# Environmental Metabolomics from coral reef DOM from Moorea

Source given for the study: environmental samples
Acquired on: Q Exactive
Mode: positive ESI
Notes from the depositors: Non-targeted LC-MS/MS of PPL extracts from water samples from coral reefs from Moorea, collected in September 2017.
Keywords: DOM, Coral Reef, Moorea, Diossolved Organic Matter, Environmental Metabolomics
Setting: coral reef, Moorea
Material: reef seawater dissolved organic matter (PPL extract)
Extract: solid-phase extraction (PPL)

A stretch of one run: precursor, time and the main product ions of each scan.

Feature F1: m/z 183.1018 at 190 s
79.0545	7
81.0701	19
93.0700	44
95.0493	12
95.0856	43
97.0649	40
99.0441	100
105.0699	8
109.0649	17
109.1013	21
113.9637	14
119.0856	25
123.0441	12
123.0805	71
125.0598	98
127.0756	22
137.0962	76
141.0913	16
147.0806	30
155.1068	32
165.0912	93
183.1014	73

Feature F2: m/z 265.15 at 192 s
96.0444	4
105.0701	4
119.0858	4
124.0755	7
145.1012	5
150.0919	5
173.0961	6
176.1077	6
177.0909	5
179.1185	7
201.1403	6
203.1548	5
219.1132	8
219.1382	7
220.0976	5
229.1342	42
233.0938	6
233.1296	8
247.1091	19
247.1439	100
248.0907	6
248.1286	6

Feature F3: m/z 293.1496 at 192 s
99.0442	2
111.0442	1
124.0759	2
130.0864	3
136.0759	3
145.1014	1
159.1172	1
173.0963	1
187.1105	2
206.1047	9
230.1183	2
231.1499	3
233.1310	2
243.1133	2
247.1462	3
248.1281	2
261.1238	6
265.1554	2
275.1036	4
275.1391	15
276.1233	3
293.1502	100

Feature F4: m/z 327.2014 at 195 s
89.0598	100
133.0860	57
177.1123	11
327.2021	9

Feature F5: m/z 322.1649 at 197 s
96.0811	1
110.0601	1
125.0599	1
189.1028	1
230.1542	5
232.1340	1
240.1391	1
244.0974	2
258.1138	1
258.1498	2
276.1237	4
276.1597	4
286.1080	1
286.1442	1
290.1042	1
304.0823	1
304.1193	3
304.1551	5
304.1917	1
305.1120	1
305.1487	1
322.1653	100

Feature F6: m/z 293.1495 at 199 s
83.0494	2
85.0286	3
99.0443	3
124.0756	2
130.0864	5
136.0759	3
138.0914	2
158.0606	3
161.1077	3
187.1107	2
229.1344	2
230.1186	2
233.1282	2
243.1131	3
247.1464	4
248.1281	4
257.1293	5
261.1237	7
275.1035	3
275.1391	33
276.1231	3
293.1504	100

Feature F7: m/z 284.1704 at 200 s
89.0598	18
117.0547	100
133.0860	16
161.0810	6
267.1439	19

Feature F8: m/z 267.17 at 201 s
89.0598	20
117.0547	100
133.0861	12
231.1495	12
249.1598	7
267.1704	27

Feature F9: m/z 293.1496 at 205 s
229.1347	7
233.1297	5
247.1451	7
257.1293	3
258.1123	3
261.1234	4
275.1391	71
276.1227	4
293.1499	100

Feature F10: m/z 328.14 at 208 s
85.0286	20
87.0443	14
89.0599	46
103.0391	15
117.0547	99
129.0548	32
133.0862	30
222.1124	27
229.0015	34
247.0974	20
264.1233	14
265.1067	23
275.0913	16
279.1441	15
282.1339	22
292.1194	17
293.1024	31
293.1382	19
296.1130	18
310.1294	31
311.1123	38
328.1432	100

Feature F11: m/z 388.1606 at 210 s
201.0904	21
215.1067	21
229.0866	21
231.1013	20
243.1019	22
247.0965	30
261.1121	33
275.0916	24
279.1228	21
289.1073	54
293.1024	24
307.0817	26
307.1177	75
311.1124	22
317.1018	38
325.0922	25
325.1284	43
335.1124	79
335.1500	29
353.0861	39
353.1234	100
371.1344	48

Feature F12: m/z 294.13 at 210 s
230.1178	20
248.1277	11
276.1227	100
294.1334	61

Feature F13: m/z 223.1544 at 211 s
89.0599	100
117.0912	85
133.0861	30
223.1505	14

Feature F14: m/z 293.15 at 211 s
85.0286	3
127.0393	3
229.1357	4
247.1449	11
257.1302	2
261.1236	6
275.1391	59
276.1231	3
293.1496	100

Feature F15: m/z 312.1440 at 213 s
89.0598	15
127.0390	18
133.0863	13
138.0914	11
171.0656	27
206.1179	16
216.1024	13
220.0972	9
234.1126	39
248.0906	10
248.1272	8
252.1229	13
262.1075	46
266.1390	18
267.1799	14
276.1234	20
280.1176	64
294.0980	18
294.1339	51
294.1706	9
295.1169	8
312.1453	100

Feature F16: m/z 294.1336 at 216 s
87.0442	5
155.1067	13
230.1176	17
241.1437	7
248.1277	10
276.1228	100
294.1333	89

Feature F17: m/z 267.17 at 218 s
75.0443	7
83.0494	5
87.0443	4
89.0599	61
99.0442	4
101.0599	12
103.0755	14
111.0442	25
125.0599	9
129.0547	20
133.0860	22
139.0391	11
141.0546	5
143.0705	17
147.1017	8
171.0656	5
185.0810	6
203.1550	7
231.1497	37
249.1242	7
249.1597	22
267.1704	100

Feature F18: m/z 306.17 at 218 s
81.0700	2
95.0856	2
96.0808	8
119.0856	1
173.0597	2
205.0850	2
214.0864	2
228.1387	5
253.1078	2
256.1335	8
260.1263	2
260.1648	4
262.1800	4
270.2426	2
271.1178	2
274.0347	2
274.1086	2
274.1444	16
288.1248	3
288.1595	12
288.2532	5
306.1693	100

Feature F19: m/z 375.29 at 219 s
236.2012	13
254.2115	48
272.2220	100
375.2855	4

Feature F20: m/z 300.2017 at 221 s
87.0442	100
131.0704	18
219.1230	27
237.1335	8

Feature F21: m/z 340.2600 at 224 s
96.0809	23
113.1074	11
114.0915	24
209.1651	53
226.1917	6
227.1757	24
322.2491	100
340.2598	88

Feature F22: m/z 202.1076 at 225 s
96.0445	13
100.0394	20
100.0758	12
114.0551	14
128.0707	28
142.0503	6
142.0864	100
156.0657	10
160.0971	68
170.0814	29
202.1075	9

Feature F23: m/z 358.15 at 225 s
87.0443	5
89.0599	100
133.0861	64
147.1018	8
177.1125	15
191.1278	4
195.1228	4
237.1466	4
239.1494	6
277.1067	8
295.1177	6
305.1012	6
305.1378	5
323.1119	13
323.1483	6
341.1230	9
341.2176	19

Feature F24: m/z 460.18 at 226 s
89.0600	64
133.0858	44
231.1018	34
273.1125	44
283.1758	33
301.1068	38
305.1021	34
315.1229	45
329.1022	50
333.1348	36
343.1174	39
347.1126	49
361.1284	70
365.1238	52
379.0961	50
379.1429	77
389.1229	58
393.1206	39
397.1130	33
407.1357	100
425.1501	95
447.3465	48

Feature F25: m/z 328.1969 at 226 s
89.0598	27
117.0547	100
133.0860	16
161.0811	7
177.1123	6
311.1700	15

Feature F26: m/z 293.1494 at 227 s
122.0600	3
124.0759	6
145.1015	3
152.0704	4
159.1172	4
176.1073	7
184.0968	4
187.1117	4
202.1234	10
204.1387	16
206.1050	44
219.1133	4
230.1181	3
243.1152	3
247.1433	8
248.1283	21
249.1600	9
261.1238	20
275.1026	4
275.1387	16
276.1232	12
293.1505	100

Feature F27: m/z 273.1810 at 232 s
96.0808	6
111.0442	10
114.0915	100
115.0754	5
131.1180	5
206.1178	5
224.1284	7
241.1548	18
273.1824	8

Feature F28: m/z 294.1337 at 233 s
120.0810	8
160.0758	4
174.0913	5
180.1024	5
188.0705	9
188.1065	4
202.0863	10
216.1020	7
230.0808	6
234.1130	9
248.1277	6
262.1075	100
276.0877	4
276.1231	25
276.1597	6
294.1338	68

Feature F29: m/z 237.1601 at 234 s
93.0701	5
103.0755	33
117.0547	9
117.0911	18
119.0855	4
131.0857	5
145.1010	5
147.0918	4
149.0963	6
160.0686	6
163.0753	4
173.0957	4
177.0901	6
177.1398	4
191.1069	7
191.1545	91
192.1026	4
205.1064	6
205.1342	9
219.0293	5
219.1497	93
237.1600	100

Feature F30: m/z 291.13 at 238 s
124.0759	42
136.0756	4
200.1071	7
202.1229	4
217.0997	7
228.1027	6
230.1215	4
245.1290	90
246.1128	14
247.1450	7
259.1093	4
259.1447	8
273.1240	31
274.1079	14
291.1343	100
